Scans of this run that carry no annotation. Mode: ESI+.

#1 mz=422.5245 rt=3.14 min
149.0120 100
131.0016 87
377.0199 84
167.0227 33
274.9368 17
386.0138 17
285.9522 15
276.9974 11
120.9777 11
169.0166 11
213.8767 11
181.9553 11
228.9368 11
246.9183 11

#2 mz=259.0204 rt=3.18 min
223.0489 100
149.0132 73
184.9885 54
202.9994 51
167.0211 20
131.0028 15
166.9761 14
259.0235 13
204.9947 11
132.9822 9
168.9560 9
157.9967 7
157.0568 7
168.9912 6

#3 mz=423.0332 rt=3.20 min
377.0178 100
149.0115 49
131.0009 33
167.0199 32
397.0260 20
243.9424 18
376.7457 17
212.9157 17
421.2195 16
245.9353 15
309.8994 14
377.1981 14
225.9061 13
227.9237 13

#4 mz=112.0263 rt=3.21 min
112.0287 100
93.0200 73
99.0203 34
84.0151 19
75.0108 11
90.0148 9
103.0244 7
82.9814 5
102.0258 5
106.0262 3
81.0110 3
88.9539 2
97.0270 2
93.9284 2

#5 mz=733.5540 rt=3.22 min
644.0104 100
622.0303 48
377.0087 20
645.0208 18
115.0373 16
149.0124 10
602.0382 10
131.0032 10
242.9553 8
337.1568 8
477.9608 8
485.7281 6
293.1677 6
329.8509 6

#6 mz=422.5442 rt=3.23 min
377.0160 100
149.0122 58
167.0234 40
131.0004 29
393.9708 17
237.9952 15
269.9390 13
247.9319 13
290.9292 12
376.3170 12
395.9774 12
376.6894 12
285.0195 11
227.9298 10

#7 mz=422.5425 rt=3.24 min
377.0185 100
149.0132 85
131.0001 59
167.0202 35
386.0222 22
169.0202 15
252.9284 12
207.9796 11
349.9653 11
391.9675 11
267.9470 10
417.9677 10
290.0201 9
334.9479 9

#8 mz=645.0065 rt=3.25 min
546.4004 100
544.8557 97
442.9386 85
470.9032 70
522.4103 65
643.3687 65
325.0583 58
328.1187 58
581.0570 58
243.9444 52
596.1553 50
175.0670 48
552.0239 48
410.9483 45

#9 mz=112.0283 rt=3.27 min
112.0283 100
93.0210 91
99.0211 46
84.0159 31
75.0101 14
90.0158 12
106.0272 9
103.0244 6
102.0252 6
83.9933 3
100.9936 3
93.0507 3
108.0247 2

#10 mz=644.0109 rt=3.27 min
644.0103 100
187.0311 12
288.0641 9
308.9533 8
485.1546 7
149.0025 6
289.0076 6
641.3443 6
506.0046 6
255.0402 5
169.0200 5
623.0331 5
271.8855 5
323.0211 5

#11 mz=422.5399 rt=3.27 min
149.0126 100
131.0025 93
167.0220 91
377.0204 81
229.9211 44
289.9444 38
376.7176 38
247.9319 35
376.7650 34
290.9010 29
245.9389 27
393.9783 27
381.0872 27
309.0005 26

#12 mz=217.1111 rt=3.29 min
217.1075 100
113.0953 10
179.0845 10
211.0728 9
175.0968 8
167.0201 7
176.9983 7
192.9522 7
135.0448 6
195.0201 5

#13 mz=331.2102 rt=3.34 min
331.2082 100
329.1912 18
249.1191 3
183.0455 3
233.0347 3
234.1232 3
239.0259 3
116.9632 3
210.9339 3
197.0211 3
290.9030 3
175.1481 2
329.0830 2
120.0793 2

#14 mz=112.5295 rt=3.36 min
93.0208 100
99.0202 39
84.0161 27
75.0100 7
103.0212 6
90.0157 6
106.0292 5
86.9739 3
102.9803 2

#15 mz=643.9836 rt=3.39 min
388.0649 100
442.0320 80
498.2281 65
483.0239 63
278.9680 61
607.8333 61
228.1321 59
564.8215 57
371.0540 55
239.1150 53
290.8564 51
471.4532 49
324.8943 47
551.1063 47

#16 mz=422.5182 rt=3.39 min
149.0141 100
377.0150 71
131.0032 61
386.0225 48
167.0211 24
247.9309 23
246.9156 23
314.9359 18
310.9941 16
269.9347 15
378.0233 15
413.9749 12
318.9946 12
415.9670 12

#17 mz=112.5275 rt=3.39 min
93.0212 100
99.0206 65
84.0155 21
90.0163 8
102.0260 8
97.0247 5
75.0105 4
81.0094 3
75.0415 3
102.9024 3
88.0160 2
79.0121 2

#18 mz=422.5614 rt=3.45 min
131.0009 100
377.0191 95
149.0111 46
167.0199 40
247.9343 35
386.0099 25
136.9653 22
393.9774 21
274.9218 18
245.9454 14
215.0008 14
289.9202 14
112.9908 13
267.9489 13

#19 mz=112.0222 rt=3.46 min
93.0208 100
99.0196 48
84.0154 30
75.0100 13
90.0142 11
102.0269 10
106.0272 4
88.0146 4
98.0082 3
100.9916 3
97.0261 3
108.8958 2
85.0123 2
75.0436 2

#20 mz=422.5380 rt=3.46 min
377.0138 100
131.0031 50
149.0128 46
167.0236 27
386.0237 22
327.9562 21
376.4462 19
82.9836 16
100.9918 16
351.9585 15
263.9517 15
135.0002 13
303.9180 13
289.9421 13

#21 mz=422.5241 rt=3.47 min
149.0130 100
377.0173 90
131.0023 60
167.0230 53
112.9888 13
349.9584 11
329.9649 10
119.0037 10
378.9160 10
413.9834 10
419.3169 10
247.9302 10
338.9824 10
311.9519 9

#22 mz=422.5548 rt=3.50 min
377.0220 100
149.0126 56
131.0022 32
167.0229 24
386.0164 16
246.9269 13
223.0535 13
385.4767 13
208.9586 11
247.9386 11
379.0178 10
112.9902 10
338.7190 9
331.9517 9

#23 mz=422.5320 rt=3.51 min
149.0121 100
386.0215 45
131.0007 37
167.0227 34
377.0183 24
212.9173 22
329.0016 20
419.6871 19
227.9285 18
246.9210 18
298.9910 17
393.9676 17
230.9278 16
251.9252 16

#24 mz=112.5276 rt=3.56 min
93.0204 100
99.0207 34
84.0161 19
90.0153 11
102.0258 8
75.0112 6
97.0242 3
106.0283 3
103.0207 3

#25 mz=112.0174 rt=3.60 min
93.0207 100
99.0205 86
84.0156 32
106.0307 10
75.0096 9
90.0138 8
100.9908 6
102.0268 6
81.0087 3
90.0373 3
75.0453 3
91.0088 3
82.9796 2
108.0288 2

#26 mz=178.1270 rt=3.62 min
149.0112 100
119.0525 73
130.9997 36
112.0284 32
110.9727 28
164.9869 26
84.9594 25
158.0135 23
139.9857 22
155.0285 22
165.9926 17
167.0149 16

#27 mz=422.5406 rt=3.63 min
149.0126 100
377.0202 91
131.0032 47
246.9210 33
133.0014 19
360.7877 19
369.1002 19
271.9274 17
296.9412 17
378.0281 15
397.0241 15
206.9630 15
177.0185 14
189.9645 14

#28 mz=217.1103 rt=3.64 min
170.0550 100
121.9415 76
195.0193 71
211.1507 71
135.0284 64
212.1282 62
177.0079 59
95.0162 57
149.0162 55
177.1179 50

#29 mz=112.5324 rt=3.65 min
93.0204 100
99.0202 49
84.0156 21
103.0242 11
90.0151 9
106.0263 4
108.0244 4
81.0086 4
94.0154 2
82.9837 2
100.9894 2
95.0176 2

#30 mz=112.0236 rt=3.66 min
93.0206 100
99.0203 43
84.0158 29
90.0175 6
106.0296 6
102.0256 6
103.0250 6
75.0104 4
81.0102 3
75.0427 2
82.9825 2
98.9740 2
92.9885 2
88.0190 2

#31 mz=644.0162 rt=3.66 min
644.0140 100
513.3505 10
463.9852 7
131.0015 6
149.0011 6
229.8513 5
594.4579 5
332.9335 5
553.2864 5
425.9049 5
115.0530 4
489.2460 4
164.9827 4
505.1888 3

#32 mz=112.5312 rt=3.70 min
93.0212 100
99.0205 47
84.0141 21
90.0139 11
102.0252 6
75.0119 5
75.1072 4
98.9760 3
75.0447 2
90.9465 2
106.0293 2
103.0232 2

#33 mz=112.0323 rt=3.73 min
93.0208 100
99.0195 36
84.0153 36
90.0163 19
75.0452 9
102.0249 7
97.0244 6
98.9727 4
106.0350 4
98.9400 3
99.0559 3
94.0221 3
80.0141 3

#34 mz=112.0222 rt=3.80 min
93.0207 100
99.0210 62
84.0158 38
90.0154 13
102.0264 10
75.0099 6
103.0227 5
81.0084 5
106.0298 4
75.0434 4
88.0205 3
86.9736 2
100.0220 2

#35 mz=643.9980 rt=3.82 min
530.7880 100
241.0094 97
431.4209 97
335.0717 87
328.8781 85
193.0450 82
237.0067 72
515.1560 72
571.0319 72
328.3072 69
470.9778 67
293.0017 62
150.0129 59
163.0001 59

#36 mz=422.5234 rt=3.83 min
131.0025 100
149.0114 75
377.0207 53
386.0321 36
247.9330 28
246.9233 27
167.0245 26
124.9412 18
376.7060 18
376.7898 17
378.0168 16
133.0065 16
263.9466 16
168.9675 15

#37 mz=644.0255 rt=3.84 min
607.4309 100
434.0746 74
536.8505 74
464.2008 68
205.9523 66
131.0011 58
169.0225 58
617.9899 54
287.8351 50
445.8964 50
578.9321 50
544.9645 46
149.0172 44
151.0069 44

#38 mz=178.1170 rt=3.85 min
149.0092 100
119.0505 83
118.0032 70
164.9805 67
167.0237 57
84.0132 54
150.9689 41
130.9989 39

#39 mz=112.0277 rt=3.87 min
112.0286 100
93.0203 89
84.0160 45
99.0209 42
90.0152 25
75.0111 14
106.0274 9
90.9461 6
94.0256 5
93.0491 5
109.0129 3
108.0248 3
86.9713 2

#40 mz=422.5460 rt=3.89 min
377.0147 100
149.0130 41
131.0022 38
167.0205 28
393.9710 25
352.9648 16
386.0193 16
285.9511 14
373.9639 14
296.9175 13
376.7089 13
381.2881 11
307.9928 11
397.0216 11

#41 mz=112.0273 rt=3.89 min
93.0208 100
112.0284 62
99.0211 41
84.0154 26
90.0155 10
106.0282 6
103.0217 5
75.0098 5
75.0445 3
97.0235 2
98.9763 2

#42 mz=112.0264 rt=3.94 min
93.0208 100
112.0289 96
99.0208 52
84.0154 28
90.0162 12
102.0259 9
94.0184 3
106.0255 3
97.0254 2

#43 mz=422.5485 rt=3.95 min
149.0123 100
386.0150 69
167.0217 52
377.0151 46
131.0034 44
287.9490 42
245.9419 33
376.6889 33
234.8657 28
415.9760 25
308.6846 24
376.7415 23
185.9498 22
376.4612 22

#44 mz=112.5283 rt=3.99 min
93.0205 100
99.0203 36
84.0162 32
90.0139 8
102.0249 6
106.0287 6
75.0442 4
82.9791 4
103.0228 4
100.0189 3
80.0123 2
98.9743 2
99.9755 2
90.9497 2

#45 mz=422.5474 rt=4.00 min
377.0203 100
149.0123 71
167.0251 36
245.9402 24
376.7566 24
386.0261 23
269.9405 17
193.0210 15
324.0367 14
343.9422 14
397.0304 13
240.9497 13
249.8935 13
336.9563 13

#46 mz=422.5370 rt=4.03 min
377.0196 100
131.0018 67
149.0097 44
167.0227 32
309.9554 17
397.0154 17
246.9854 15
387.9791 15
287.9517 14
413.9756 14
227.9269 14
411.9759 14
373.9696 11
137.0095 10

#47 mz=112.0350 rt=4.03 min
93.0203 100
99.0214 50
84.0163 32
90.0158 16
106.0285 9
75.0088 7
97.0248 6
94.0223 3
74.9746 3
92.9532 2
102.0283 2
85.0192 2

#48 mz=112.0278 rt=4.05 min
112.0286 100
93.0208 100
99.0209 43
84.0163 28
75.0097 11
103.0231 10
82.9795 5
90.0170 4
103.1233 3
79.0207 3
105.0304 2
102.0293 2

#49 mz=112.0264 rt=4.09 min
112.0288 100
93.0209 98
99.0220 37
84.0151 34
90.0170 17
75.0098 11
106.0284 7
94.0221 3
79.0138 3
108.0265 3
97.0230 3
100.9912 2
83.8958 2
98.9769 2

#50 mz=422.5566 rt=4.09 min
377.0137 100
149.0136 93
131.0034 56
386.0246 46
167.0222 42
117.0899 31
223.0490 29
245.9321 29
331.0218 29
185.0339 28
376.4575 24
86.0978 22
268.9166 22
366.1257 21

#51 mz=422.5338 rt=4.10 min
377.0211 100
167.0222 58
131.0007 52
149.0123 44
117.0917 22
309.9572 17
397.0321 17
268.9291 16
167.9344 14
291.9443 13
285.9528 11
279.9841 10
329.9529 10
98.9771 9

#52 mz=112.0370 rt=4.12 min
93.0211 100
99.0204 52
84.0159 27
90.0158 21
75.0099 12
106.0298 9
88.9504 4
94.0189 4
103.1294 3
75.0398 3
102.0248 3
103.0228 3
108.0242 3
98.0079 3

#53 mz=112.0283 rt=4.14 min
112.0287 100
93.0207 97
99.0209 40
84.0155 27
90.0166 8
106.0272 7
75.0090 5
102.0237 4
97.0228 3
103.0233 3

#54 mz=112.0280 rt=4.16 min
112.0288 100
93.0209 95
99.0208 49
84.0161 20
90.0152 18
106.0287 10
102.0252 4
108.0257 4
100.9921 3
89.0210 3
103.0219 3
81.0112 3

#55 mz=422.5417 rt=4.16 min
131.0036 100
377.0175 90
247.9273 32
229.9298 29
386.0202 26
149.0116 24
331.9485 23
112.9893 22
165.9471 21
287.9550 20
167.0182 18
360.0572 18
373.9626 18
370.6896 17

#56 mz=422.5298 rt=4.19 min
149.0131 100
377.0136 80
131.0019 61
167.0210 30
327.0283 29
180.9724 24
386.0186 22
397.0203 22
326.9992 21
132.0046 20
287.9463 19
395.7087 19
194.9700 18
367.9305 18

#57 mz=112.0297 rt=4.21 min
93.0207 100
112.0286 91
99.0204 43
84.0165 23
75.0115 8
102.0236 7
103.0223 7
90.0155 6
106.0265 4
92.9119 3
100.0216 2

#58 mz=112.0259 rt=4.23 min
93.0204 100
112.0285 76
99.0200 43
84.0147 25
106.0286 14
90.0152 7
75.0105 5
90.0729 5
100.9904 5
103.0177 3
82.9791 3
90.9490 3
102.0241 3
92.8862 3

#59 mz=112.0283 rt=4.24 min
93.0206 100
112.0284 100
99.0205 37
84.0158 15
90.0160 9
106.0284 7
102.0244 7
75.0096 3
74.9942 2
99.1284 2

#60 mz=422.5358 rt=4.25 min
377.0217 100
149.0164 94
112.9937 61
167.0231 54
289.9421 54
247.9341 41
173.0133 35
413.9849 34
376.0080 33
182.9699 31
351.9610 31
366.3564 28
386.0138 27
217.9213 26

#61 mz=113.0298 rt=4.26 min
93.0205 100
99.0206 27
84.0162 26
103.0233 7
90.0206 4
90.9459 4
75.0065 3
100.0212 3
108.0079 3
98.0066 3
102.0240 3
106.0293 3
113.0320 3
100.9909 3

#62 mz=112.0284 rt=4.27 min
112.0285 100
93.0203 76
99.0203 33
84.0157 23
81.0106 8
90.0161 8
103.0250 5
75.0115 4
97.0237 4
108.0251 3
106.0298 3
84.0988 3
100.0263 3
102.0232 2

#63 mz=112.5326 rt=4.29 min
93.0206 100
99.0215 48
84.0159 47
90.0149 29
102.0256 13
106.0298 10
82.9820 7
75.0154 6
81.0038 4
97.0164 3
91.0171 3
88.9522 2

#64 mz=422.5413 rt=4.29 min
131.0012 100
377.0182 100
149.0118 50
386.0225 32
397.0378 28
311.9460 28
376.7410 24
167.0222 22
227.2014 20
244.9158 19
301.9645 19
247.9326 18
287.9491 17
374.0403 16

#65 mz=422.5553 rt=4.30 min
377.0158 100
386.0277 55
167.0247 50
131.0009 50
149.0096 44
227.9313 37
393.9621 29
333.9518 29
376.4585 29
258.9874 27
87.9849 25
376.9784 25
331.2171 23
162.8317 22

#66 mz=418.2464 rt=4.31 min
418.2462 100
371.2348 50
125.0158 27
321.0145 27
155.0137 22
209.0723 18
167.9855 18
232.9148 18
298.6759 17
341.1638 17
326.8829 16
395.9601 15
133.0846 13
241.1779 13

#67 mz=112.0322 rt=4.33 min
93.0203 100
112.0284 86
99.0204 39
84.0167 19
90.0137 9
102.0248 7
106.0284 5
97.0226 4
75.0124 3
106.0044 3

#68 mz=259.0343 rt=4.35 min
223.0475 100
149.0119 55
131.0019 50
166.9794 34
184.9902 26
167.0274 24
203.0013 15
241.0627 10
186.9869 8
231.9405 8
84.0822 8
213.0507 8
98.9745 7
229.9659 7

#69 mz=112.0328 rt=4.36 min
93.0204 100
99.0210 39
84.0157 33
90.0151 13
75.0095 8
102.0242 6
82.9804 5
94.0235 4
97.0235 3
103.0163 3
81.0051 3
106.0290 2
88.0231 2

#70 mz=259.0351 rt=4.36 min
223.0488 100
184.9892 75
149.0132 41
202.9990 33
259.0334 22
241.0641 22
167.0239 21
166.9747 20
131.0020 15
175.0678 12
168.9804 11
224.0534 11
184.9577 11
194.0317 9

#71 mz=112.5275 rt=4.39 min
93.0206 100
99.0193 63
84.0145 39
90.0157 21
102.0244 11
80.0118 6
97.0186 5
100.0219 4
103.0198 4
82.9746 3
94.0176 3
106.0268 3
100.9928 3
90.9474 2

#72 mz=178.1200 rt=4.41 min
131.0035 100
167.0191 70
119.0480 61
128.9513 45
114.0919 41
153.9625 41
91.0531 38
167.0014 34
136.9325 31
149.0147 30
115.0236 25

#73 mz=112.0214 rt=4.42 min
93.0206 100
99.0199 30
84.0165 26
97.0234 8
75.0076 5
86.9741 5
100.9960 4
90.0194 4
106.0368 3
98.0065 3
103.0262 3
83.9482 3
100.0245 3
92.9456 2

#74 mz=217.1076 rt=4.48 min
199.0746 100
151.9433 95
119.0857 68
215.0900 62
177.0083 57

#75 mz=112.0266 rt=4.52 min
112.0287 100
93.0208 80
99.0207 44
84.0150 21
90.0159 11
102.0247 5
106.0296 5
75.0107 4
75.0446 4
103.0233 3
109.0237 3
78.8762 2
108.0033 2
79.0129 2

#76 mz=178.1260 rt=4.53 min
178.1225 100
149.0077 25
167.0254 11
98.9718 7
119.0461 6
103.0011 6
150.0177 5
158.9576 4
91.0521 4

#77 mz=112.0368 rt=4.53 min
93.0212 100
99.0205 54
84.0152 25
90.0130 11
75.0103 10
93.0542 5
102.0246 5
106.0228 4
103.0241 3
108.0241 3
100.9915 3

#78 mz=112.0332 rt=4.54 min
93.0202 100
99.0202 29
84.0155 17
102.0236 11
90.0150 6
75.0099 6
106.0281 4
81.0109 4
88.0055 4
82.9818 2

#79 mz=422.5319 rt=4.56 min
377.0206 100
149.0133 68
131.0009 51
167.0190 42
114.9942 21
112.9907 18
248.9160 17
337.0229 17
344.8802 17
329.9598 16
127.0363 15
184.8783 14
212.9201 14
239.9423 14

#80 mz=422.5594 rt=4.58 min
149.0136 100
377.0187 54
167.0203 36
131.0014 35
298.8814 22
287.9465 17
253.0504 14
212.9114 14
377.2323 13
386.0228 12
228.9202 12
377.3838 12
240.9252 11
314.9800 11

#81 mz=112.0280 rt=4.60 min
112.0279 100
93.0208 73
99.0205 29
84.0155 17
90.0154 13
106.0290 9
75.0094 5
75.0450 3
102.0238 3
97.0123 2
100.9927 2
103.0231 2
88.8752 2
98.9746 2

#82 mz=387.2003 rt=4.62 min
387.1971 100
341.1924 16
385.3457 15
335.0745 12
251.9753 12
261.1848 12
93.0703 11
385.2779 11
352.8587 11
275.9876 10
349.0132 10
350.1907 10
245.9530 10
362.2219 9

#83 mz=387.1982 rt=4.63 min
387.2007 100
385.1758 12
343.2162 11
169.0169 10
344.0418 10
352.0130 9
236.1696 9
315.0331 8
343.1778 8
149.1340 8
176.0078 8
307.1889 8
145.0063 8
318.9064 8

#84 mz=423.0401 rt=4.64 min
377.0168 100
149.0108 55
167.0213 50
131.0023 47
386.0244 34
246.9233 26
381.8288 25
363.1983 25
242.9312 24
247.9327 24
227.9287 23
113.0313 19
378.0165 19
415.9468 19

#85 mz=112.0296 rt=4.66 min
93.0208 100
112.0277 88
99.0211 40
84.0150 25
90.0162 16
108.0252 9
94.0238 6
75.0092 4
102.0249 4
97.0241 3
75.0450 2

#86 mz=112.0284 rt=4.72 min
93.0204 100
112.0287 94
99.0199 38
84.0165 25
90.0159 10
75.0118 9
106.0279 8
102.0244 6
94.0224 5
82.9818 4
103.0222 3
81.0082 3
103.0390 3
109.0357 2

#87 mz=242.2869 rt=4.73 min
242.2869 100
96.9126 10
148.9918 10
149.0145 8
149.1375 7
166.9467 7
96.9385 6
205.1184 6
216.9536 5
141.0884 5
237.1963 5
212.0403 4

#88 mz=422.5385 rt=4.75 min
331.9563 100
265.9422 79
376.4591 69
334.9582 67
279.0385 61
377.0045 61
118.9991 57
351.1713 53
204.9726 51
413.9843 51
108.9811 49
131.0045 49
238.8964 49
323.1523 47

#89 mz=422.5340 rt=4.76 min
131.0005 100
377.0190 91
149.0135 62
313.9473 36
116.8696 31
352.9204 29
253.0320 24
188.9531 22
235.9115 21
241.9403 21
182.9677 20
254.9898 20
307.9895 20
132.1082 20

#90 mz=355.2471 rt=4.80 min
355.2467 100
275.8807 17
163.9797 12
303.6982 9
241.0840 8
270.0164 8
319.1181 8
221.1183 7
265.1700 7
353.2752 6
208.1065 6
353.3380 6
223.0513 6
336.1818 6

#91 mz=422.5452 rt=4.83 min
377.0226 100
149.0099 46
167.0234 37
131.0020 25
332.9323 14
176.9585 13
378.0244 13
228.9121 12
243.9409 11
169.0160 11
329.9594 11
327.9571 10
82.9800 10
212.9200 10

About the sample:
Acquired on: maXis
Study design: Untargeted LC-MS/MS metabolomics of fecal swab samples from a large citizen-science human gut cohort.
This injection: run type: blank
Project: AmericanGut3K dataset
Accession: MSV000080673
